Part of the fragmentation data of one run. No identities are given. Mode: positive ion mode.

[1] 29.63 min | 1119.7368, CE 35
• m/z 663.2678 (87)
• m/z 795.4921 (54)
• m/z 850.3114 (93)
• m/z 904.4348 (63)
• m/z 1004.3896 (100)
• m/z 1073.4352 (56)
• m/z 1076.0237 (55)

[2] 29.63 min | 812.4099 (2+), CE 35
• m/z 667.0023 (9)
• m/z 680.2263 (20)
• m/z 681.0541 (41)
• m/z 723.6108 (12)
• m/z 736.7000 (24)
• m/z 737.4838 (100)
• m/z 738.4013 (6)
• m/z 789.0826 (22)
• m/z 793.9888 (6)
• m/z 794.6860 (8)
• m/z 802.7766 (9)
• m/z 1165.6113 (12)
• m/z 1166.5646 (13)
• m/z 1223.6582 (6)

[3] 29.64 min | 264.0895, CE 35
• m/z 180.0973 (3)
• m/z 218.0806 (3)
• m/z 235.7658 (7)
• m/z 248.9915 (100)
• m/z 249.9542 (2)

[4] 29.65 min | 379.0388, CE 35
• m/z 310.1213 (40)
• m/z 311.0168 (100)

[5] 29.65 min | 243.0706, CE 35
• m/z 155.0952 (9)
• m/z 186.9833 (9)
• m/z 195.1926 (9)
• m/z 196.0468 (8)
• m/z 197.2043 (8)
• m/z 198.9032 (14)
• m/z 201.0551 (20)
• m/z 202.0249 (46)
• m/z 207.1900 (10)
• m/z 215.8928 (16)
• m/z 223.1924 (11)
• m/z 225.0458 (100)
• m/z 226.1124 (15)
• m/z 235.9745 (13)

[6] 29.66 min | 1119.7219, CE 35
• m/z 324.3931 (83)
• m/z 559.4441 (100)
• m/z 694.8906 (30)
• m/z 920.5846 (82)
• m/z 972.5522 (48)
• m/z 1006.4830 (18)
• m/z 1015.6938 (29)
• m/z 1091.5228 (62)
• m/z 1101.4080 (33)

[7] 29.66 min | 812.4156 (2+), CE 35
• m/z 666.8775 (9)
• m/z 680.2507 (24)
• m/z 681.0054 (55)
• m/z 723.4877 (11)
• m/z 728.6791 (8)
• m/z 736.8774 (65)
• m/z 737.5698 (100)
• m/z 738.4383 (9)
• m/z 788.8478 (21)
• m/z 789.5398 (10)
• m/z 794.6494 (7)
• m/z 803.0125 (8)
• m/z 1165.5729 (12)
• m/z 1166.5516 (20)

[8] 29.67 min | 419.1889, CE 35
• m/z 241.1903 (10)
• m/z 288.2756 (35)
• m/z 368.2690 (10)
• m/z 369.9208 (10)
• m/z 373.9257 (31)
• m/z 378.2053 (10)
• m/z 382.1932 (51)
• m/z 391.8650 (13)
• m/z 396.0555 (100)
• m/z 399.3524 (12)
• m/z 403.6570 (28)
• m/z 407.8197 (99)
• m/z 408.7187 (16)
• m/z 410.7766 (32)

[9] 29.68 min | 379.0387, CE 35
• m/z 309.9794 (32)
• m/z 311.0023 (100)

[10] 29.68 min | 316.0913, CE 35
• m/z 216.1385 (20)
• m/z 260.9934 (66)
• m/z 267.1373 (18)
• m/z 270.0787 (82)
• m/z 274.1818 (61)
• m/z 274.9410 (100)
• m/z 286.2275 (19)
• m/z 287.9629 (41)
• m/z 289.0666 (18)
• m/z 293.1166 (28)
• m/z 297.2460 (51)
• m/z 298.1969 (94)
• m/z 300.2368 (27)
• m/z 308.2074 (30)

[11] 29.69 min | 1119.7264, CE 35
• m/z 383.3169 (23)
• m/z 615.8060 (100)
• m/z 683.2186 (5)
• m/z 692.9963 (49)
• m/z 951.1519 (78)
• m/z 1005.4485 (38)
• m/z 1071.3042 (39)
• m/z 1103.7979 (49)
• m/z 1116.7009 (90)

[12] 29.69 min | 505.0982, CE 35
• m/z 265.0113 (3)
• m/z 282.9598 (9)
• m/z 413.2445 (6)
• m/z 415.0845 (7)
• m/z 473.0364 (100)
• m/z 487.0521 (38)
• m/z 488.9727 (67)

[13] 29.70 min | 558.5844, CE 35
• m/z 456.1274 (8)
• m/z 456.7938 (8)
• m/z 462.3502 (93)
• m/z 465.6628 (14)
• m/z 471.6561 (100)
• m/z 472.4028 (5)
• m/z 497.5019 (2)
• m/z 502.9863 (5)
• m/z 509.3244 (13)
• m/z 526.3091 (2)
• m/z 537.3503 (5)
• m/z 543.6802 (3)
• m/z 546.0962 (4)
• m/z 546.9225 (28)

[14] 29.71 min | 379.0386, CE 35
• m/z 309.9910 (32)
• m/z 311.0195 (100)

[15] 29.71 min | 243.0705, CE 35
• m/z 159.1382 (25)
• m/z 187.1715 (13)
• m/z 197.1512 (15)
• m/z 198.9788 (100)
• m/z 202.2167 (27)
• m/z 205.0000 (12)
• m/z 207.2584 (16)
• m/z 212.1337 (17)
• m/z 222.2318 (56)
• m/z 225.1993 (82)
• m/z 226.0371 (20)
• m/z 228.1351 (38)
• m/z 229.1290 (26)
• m/z 234.9693 (21)

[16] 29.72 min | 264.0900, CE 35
• m/z 180.0162 (3)
• m/z 235.8996 (4)
• m/z 236.8506 (3)
• m/z 246.3009 (4)
• m/z 249.0020 (100)
• m/z 250.8979 (2)

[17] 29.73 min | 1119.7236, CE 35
• m/z 485.2330 (7)
• m/z 743.6719 (38)
• m/z 938.9814 (97)
• m/z 981.9492 (21)
• m/z 1016.3997 (100)
• m/z 1059.6382 (7)
• m/z 1061.7747 (32)
• m/z 1071.0232 (21)

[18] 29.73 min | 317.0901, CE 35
• m/z 215.0474 (10)
• m/z 233.0826 (10)
• m/z 259.9286 (10)
• m/z 261.0829 (15)
• m/z 271.0803 (100)
• m/z 272.9926 (16)
• m/z 275.7849 (55)
• m/z 277.0257 (10)
• m/z 281.1319 (11)
• m/z 285.1134 (17)
• m/z 286.2646 (12)
• m/z 288.7030 (23)
• m/z 294.0139 (12)
• m/z 298.7174 (32)

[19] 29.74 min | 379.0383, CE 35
• m/z 309.9866 (31)
• m/z 311.0046 (100)

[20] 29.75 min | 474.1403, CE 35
• m/z 368.3053 (10)
• m/z 384.0411 (8)
• m/z 385.1028 (54)
• m/z 386.0279 (100)
• m/z 387.0594 (19)
• m/z 388.2005 (16)
• m/z 403.8584 (33)
• m/z 428.0525 (48)
• m/z 429.1075 (10)
• m/z 433.0024 (65)
• m/z 456.0328 (17)
• m/z 457.9911 (51)
• m/z 459.0299 (21)
• m/z 466.2092 (13)

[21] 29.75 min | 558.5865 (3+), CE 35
• m/z 456.1093 (6)
• m/z 456.7372 (6)
• m/z 462.3425 (74)
• m/z 463.0551 (4)
• m/z 465.7762 (12)
• m/z 471.7285 (100)
• m/z 503.4477 (17)
• m/z 509.5013 (10)
• m/z 537.3935 (5)
• m/z 544.0379 (3)
• m/z 546.7350 (15)
• m/z 547.4042 (7)
• m/z 583.3257 (4)
• m/z 706.9815 (5)

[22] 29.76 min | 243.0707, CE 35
• m/z 109.1323 (7)
• m/z 153.0558 (10)
• m/z 155.1824 (6)
• m/z 177.9692 (18)
• m/z 181.1618 (7)
• m/z 197.1057 (27)
• m/z 199.0318 (100)
• m/z 202.0558 (26)
• m/z 211.0224 (10)
• m/z 214.1760 (16)
• m/z 214.9703 (23)
• m/z 225.2090 (56)
• m/z 226.2530 (7)
• m/z 235.0453 (51)

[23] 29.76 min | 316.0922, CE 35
• m/z 213.0934 (28)
• m/z 260.9818 (68)
• m/z 265.8405 (22)
• m/z 270.2625 (51)
• m/z 274.8370 (89)
• m/z 288.3079 (94)
• m/z 293.0047 (43)
• m/z 294.9797 (23)
• m/z 297.1765 (100)
• m/z 298.3008 (89)
• m/z 299.3417 (23)
• m/z 300.9789 (19)
• m/z 307.0137 (74)
• m/z 307.9148 (32)

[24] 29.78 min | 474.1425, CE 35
• m/z 384.9192 (23)
• m/z 385.9911 (83)
• m/z 387.1509 (13)
• m/z 403.1324 (5)
• m/z 403.9579 (6)
• m/z 405.0813 (7)
• m/z 427.9986 (34)
• m/z 431.7359 (7)
• m/z 432.9930 (100)
• m/z 450.9616 (4)
• m/z 455.4521 (8)
• m/z 456.1627 (12)
• m/z 457.9691 (55)
• m/z 458.9621 (10)

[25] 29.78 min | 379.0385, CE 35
• m/z 309.9846 (33)
• m/z 310.9568 (100)

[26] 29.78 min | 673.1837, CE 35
• m/z 217.0858 (3)
• m/z 346.9817 (28)
• m/z 389.1550 (11)
• m/z 432.3126 (9)
• m/z 433.1418 (100)
• m/z 463.1544 (2)
• m/z 506.9942 (6)
• m/z 542.9294 (3)
• m/z 568.9888 (5)
• m/z 586.3026 (3)
• m/z 587.0829 (19)
• m/z 611.0974 (6)
• m/z 628.9198 (23)
• m/z 654.9797 (4)

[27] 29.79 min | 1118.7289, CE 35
• m/z 813.3853 (37)
• m/z 918.1029 (22)
• m/z 963.1127 (62)
• m/z 1041.1763 (11)
• m/z 1075.4521 (24)
• m/z 1101.3560 (100)
• m/z 1104.1025 (6)
• m/z 1104.9904 (21)

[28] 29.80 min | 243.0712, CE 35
• m/z 102.0145 (9)
• m/z 159.0563 (12)
• m/z 165.1592 (10)
• m/z 170.9898 (16)
• m/z 173.1221 (15)
• m/z 185.1964 (12)
• m/z 199.0561 (99)
• m/z 201.0531 (14)
• m/z 201.9439 (50)
• m/z 207.1084 (17)
• m/z 215.1048 (17)
• m/z 219.2074 (9)
• m/z 225.1453 (100)
• m/z 234.1827 (17)

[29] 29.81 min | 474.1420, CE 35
• m/z 385.0976 (16)
• m/z 386.1046 (33)
• m/z 387.0857 (9)
• m/z 402.8827 (4)
• m/z 427.4165 (10)
• m/z 428.0307 (15)
• m/z 430.1043 (3)
• m/z 433.0844 (100)
• m/z 452.4000 (3)
• m/z 455.4571 (6)
• m/z 456.1554 (7)
• m/z 457.0767 (7)
• m/z 458.1463 (15)
• m/z 465.3542 (4)

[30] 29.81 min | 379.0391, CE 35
• m/z 310.1199 (41)
• m/z 311.0239 (100)

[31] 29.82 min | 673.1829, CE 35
• m/z 217.0803 (3)
• m/z 347.0081 (32)
• m/z 388.0074 (2)
• m/z 389.1055 (11)
• m/z 433.1754 (100)
• m/z 463.0534 (6)
• m/z 507.0901 (7)
• m/z 542.7968 (3)
• m/z 569.1155 (7)
• m/z 586.5305 (5)
• m/z 587.1517 (18)
• m/z 610.9337 (8)
• m/z 628.9090 (24)
• m/z 654.8388 (5)

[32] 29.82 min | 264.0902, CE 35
• m/z 218.0483 (8)
• m/z 236.0164 (9)
• m/z 246.2383 (14)
• m/z 247.0560 (5)
• m/z 248.0381 (2)
• m/z 248.9971 (100)
• m/z 251.0680 (3)
• m/z 255.1917 (3)

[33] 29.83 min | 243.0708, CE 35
• m/z 110.8446 (4)
• m/z 131.1064 (7)
• m/z 145.0795 (21)
• m/z 152.9615 (9)
• m/z 185.2343 (6)
• m/z 198.9362 (100)
• m/z 201.1792 (16)
• m/z 202.0909 (17)
• m/z 205.1003 (5)
• m/z 209.8252 (6)
• m/z 225.1126 (45)
• m/z 228.8886 (11)
• m/z 233.8589 (20)
• m/z 234.8580 (8)

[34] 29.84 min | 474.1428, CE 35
• m/z 301.7480 (9)
• m/z 303.0261 (4)
• m/z 307.2559 (5)
• m/z 385.1658 (21)
• m/z 385.9907 (59)
• m/z 386.9908 (12)
• m/z 403.8656 (14)
• m/z 414.0661 (8)
• m/z 428.1122 (27)
• m/z 432.3940 (14)
• m/z 433.0621 (100)
• m/z 455.9529 (14)
• m/z 458.0902 (24)
• m/z 459.0461 (10)

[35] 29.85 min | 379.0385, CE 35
• m/z 310.0450 (40)
• m/z 310.9706 (100)

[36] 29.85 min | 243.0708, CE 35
• m/z 94.8837 (11)
• m/z 143.1359 (11)
• m/z 187.2256 (12)
• m/z 194.0117 (16)
• m/z 197.1179 (15)
• m/z 199.1115 (100)
• m/z 201.1254 (8)
• m/z 201.9557 (23)
• m/z 215.1718 (14)
• m/z 221.8489 (16)
• m/z 224.2136 (20)
• m/z 225.1223 (64)
• m/z 227.7631 (11)
• m/z 233.8246 (25)

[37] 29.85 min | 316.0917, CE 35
• m/z 189.2444 (19)
• m/z 223.8106 (19)
• m/z 237.0117 (16)
• m/z 245.0810 (26)
• m/z 261.1220 (47)
• m/z 262.0060 (17)
• m/z 273.1878 (33)
• m/z 274.9315 (64)
• m/z 275.9192 (39)
• m/z 288.1085 (100)
• m/z 292.7458 (85)
• m/z 294.2249 (51)
• m/z 298.2136 (46)
• m/z 307.1263 (49)

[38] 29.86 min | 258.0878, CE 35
• m/z 159.0084 (15)
• m/z 175.1446 (19)
• m/z 210.1569 (15)
• m/z 212.0299 (45)
• m/z 214.2204 (31)
• m/z 217.0007 (16)
• m/z 217.9913 (20)
• m/z 223.0015 (22)
• m/z 226.1985 (43)
• m/z 235.0415 (14)
• m/z 237.1296 (18)
• m/z 240.2535 (100)
• m/z 244.1022 (16)
• m/z 249.2822 (40)

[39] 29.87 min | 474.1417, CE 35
• m/z 368.4186 (8)
• m/z 384.9381 (25)
• m/z 385.9940 (100)
• m/z 387.0667 (21)
• m/z 388.2372 (6)
• m/z 403.6706 (21)
• m/z 427.3759 (7)
• m/z 428.0930 (25)
• m/z 433.0266 (88)
• m/z 443.2761 (8)
• m/z 455.7455 (18)
• m/z 456.5071 (6)
• m/z 458.0190 (48)
• m/z 459.0472 (20)

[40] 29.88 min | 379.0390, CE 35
• m/z 309.9901 (34)
• m/z 310.9589 (100)

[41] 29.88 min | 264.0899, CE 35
• m/z 181.0379 (2)
• m/z 217.9832 (2)
• m/z 235.9853 (3)
• m/z 245.2938 (3)
• m/z 246.2796 (7)
• m/z 248.0380 (2)
• m/z 249.0532 (100)
• m/z 259.9665 (2)

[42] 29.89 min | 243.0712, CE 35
• m/z 74.0446 (21)
• m/z 145.1742 (22)
• m/z 183.1998 (16)
• m/z 184.2080 (14)
• m/z 187.1519 (14)
• m/z 197.0867 (23)
• m/z 197.8767 (15)
• m/z 198.9605 (86)
• m/z 201.9852 (42)
• m/z 215.0893 (32)
• m/z 223.1928 (10)
• m/z 224.0583 (11)
• m/z 225.2525 (100)
• m/z 227.2746 (13)

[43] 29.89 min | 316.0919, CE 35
• m/z 216.1503 (33)
• m/z 256.1942 (41)
• m/z 261.0777 (85)
• m/z 262.1306 (30)
• m/z 270.2253 (92)
• m/z 272.9104 (100)
• m/z 274.8599 (62)
• m/z 279.0481 (24)
• m/z 286.8423 (27)
• m/z 288.1636 (74)
• m/z 298.2794 (82)
• m/z 302.0932 (64)
• m/z 304.6730 (24)
• m/z 308.3537 (97)

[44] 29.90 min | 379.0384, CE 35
• m/z 310.1571 (47)
• m/z 310.9994 (100)

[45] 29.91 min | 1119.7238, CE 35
• m/z 621.3831 (38)
• m/z 720.2913 (34)
• m/z 749.3521 (31)
• m/z 771.1317 (16)
• m/z 810.8792 (17)
• m/z 1030.1868 (19)
• m/z 1061.6934 (44)
• m/z 1095.9248 (100)

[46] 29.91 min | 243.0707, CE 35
• m/z 78.9881 (17)
• m/z 107.0965 (17)
• m/z 160.9089 (24)
• m/z 171.0808 (24)
• m/z 173.0568 (22)
• m/z 185.1847 (22)
• m/z 197.0042 (34)
• m/z 199.1553 (66)
• m/z 202.0807 (75)
• m/z 222.2360 (33)
• m/z 225.0980 (100)
• m/z 226.0656 (29)
• m/z 235.0862 (29)
• m/z 235.7314 (67)

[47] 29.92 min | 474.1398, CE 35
• m/z 195.1269 (7)
• m/z 368.9181 (6)
• m/z 385.0388 (20)
• m/z 386.0255 (100)
• m/z 387.0113 (18)
• m/z 401.9581 (8)
• m/z 403.2247 (8)
• m/z 404.0209 (11)
• m/z 420.2653 (10)
• m/z 428.0290 (30)
• m/z 433.0780 (24)
• m/z 456.3278 (22)
• m/z 457.9310 (53)
• m/z 458.9616 (8)

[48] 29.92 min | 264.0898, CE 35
• m/z 235.8204 (4)
• m/z 246.1584 (5)
• m/z 249.0289 (100)
• m/z 249.9855 (2)

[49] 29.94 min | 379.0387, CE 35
• m/z 309.9829 (31)
• m/z 310.9447 (100)

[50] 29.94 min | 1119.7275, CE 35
• m/z 595.4829 (18)
• m/z 607.7048 (26)
• m/z 801.5542 (78)
• m/z 897.8796 (72)
• m/z 973.9404 (100)
• m/z 1055.0822 (50)
• m/z 1084.1821 (8)
• m/z 1090.2200 (8)
• m/z 1097.2102 (26)
• m/z 1098.1121 (17)

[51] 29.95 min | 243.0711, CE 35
• m/z 152.9196 (11)
• m/z 165.2056 (12)
• m/z 191.8104 (12)
• m/z 198.9025 (36)
• m/z 199.9749 (14)
• m/z 204.9402 (13)
• m/z 206.0911 (11)
• m/z 215.0791 (19)
• m/z 216.9407 (18)
• m/z 221.2275 (36)
• m/z 222.2766 (57)
• m/z 224.0668 (44)
• m/z 225.1403 (100)
• m/z 239.7578 (19)

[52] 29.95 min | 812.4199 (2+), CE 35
• m/z 666.6985 (11)
• m/z 680.3336 (33)
• m/z 681.0792 (39)
• m/z 723.5980 (16)
• m/z 728.4109 (6)
• m/z 736.8791 (59)
• m/z 737.6653 (100)
• m/z 789.0417 (30)
• m/z 794.1702 (13)
• m/z 803.2053 (7)
• m/z 1067.5176 (7)
• m/z 1165.5654 (13)
• m/z 1166.5316 (17)
• m/z 1223.6538 (9)

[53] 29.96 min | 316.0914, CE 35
• m/z 203.1594 (14)
• m/z 221.1993 (15)
• m/z 257.2484 (16)
• m/z 261.1144 (25)
• m/z 270.0642 (26)
• m/z 273.2425 (39)
• m/z 274.1213 (23)
• m/z 274.8424 (61)
• m/z 286.6868 (31)
• m/z 288.1005 (100)
• m/z 290.8107 (17)
• m/z 292.8002 (18)
• m/z 298.2546 (46)
• m/z 308.8448 (15)

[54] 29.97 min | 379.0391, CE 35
• m/z 309.9805 (33)
• m/z 310.9777 (100)

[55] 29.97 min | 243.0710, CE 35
• m/z 125.0576 (9)
• m/z 142.1619 (8)
• m/z 155.1815 (10)
• m/z 165.1236 (9)
• m/z 173.1587 (8)
• m/z 200.1084 (16)
• m/z 202.1185 (34)
• m/z 207.2664 (8)
• m/z 215.0154 (12)
• m/z 219.7583 (21)
• m/z 221.1513 (10)
• m/z 222.2508 (42)
• m/z 225.0448 (100)
• m/z 233.9130 (20)

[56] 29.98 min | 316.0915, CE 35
• m/z 256.3011 (31)
• m/z 257.2433 (17)
• m/z 261.0621 (59)
• m/z 270.2941 (21)
• m/z 271.7084 (17)
• m/z 273.1166 (47)
• m/z 275.0513 (98)
• m/z 281.1450 (15)
• m/z 288.1212 (38)
• m/z 297.3173 (32)
• m/z 298.1008 (100)
• m/z 300.0533 (15)
• m/z 303.1664 (20)
• m/z 307.1329 (35)

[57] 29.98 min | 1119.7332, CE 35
• m/z 457.3850 (35)
• m/z 625.6586 (12)
• m/z 719.9120 (31)
• m/z 943.3737 (43)
• m/z 945.2706 (36)
• m/z 980.4293 (60)
• m/z 1021.4651 (100)
• m/z 1025.2828 (28)
• m/z 1027.2542 (16)
• m/z 1031.1006 (20)
• m/z 1073.3165 (39)
• m/z 1102.0452 (98)

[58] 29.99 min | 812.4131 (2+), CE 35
• m/z 666.7505 (13)
• m/z 680.2446 (19)
• m/z 681.0056 (49)
• m/z 723.1401 (15)
• m/z 724.0535 (8)
• m/z 736.9058 (50)
• m/z 737.6109 (100)
• m/z 738.4078 (10)
• m/z 789.1126 (27)
• m/z 794.1915 (10)
• m/z 1165.5791 (12)
• m/z 1166.5225 (17)
• m/z 1167.4998 (7)
• m/z 1223.5421 (8)

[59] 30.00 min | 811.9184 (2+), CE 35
• m/z 666.3536 (18)
• m/z 680.2913 (43)
• m/z 681.0038 (22)
• m/z 722.9689 (19)
• m/z 736.7747 (100)
• m/z 737.5438 (47)
• m/z 788.6301 (26)
• m/z 793.6824 (11)
• m/z 802.2005 (9)
• m/z 1066.5327 (8)
• m/z 1164.5750 (7)
• m/z 1165.5117 (19)
• m/z 1166.4840 (9)
• m/z 1222.6653 (9)

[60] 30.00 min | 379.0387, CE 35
• m/z 310.0114 (32)
• m/z 310.9720 (100)

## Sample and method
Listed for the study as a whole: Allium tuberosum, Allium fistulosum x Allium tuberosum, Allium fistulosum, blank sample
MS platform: LTQ-FT (Thermo Fisher Scientific)
Run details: organism: Allium fistulosum; cultivar: Nissatonegi; tissue: leaf
Dataset: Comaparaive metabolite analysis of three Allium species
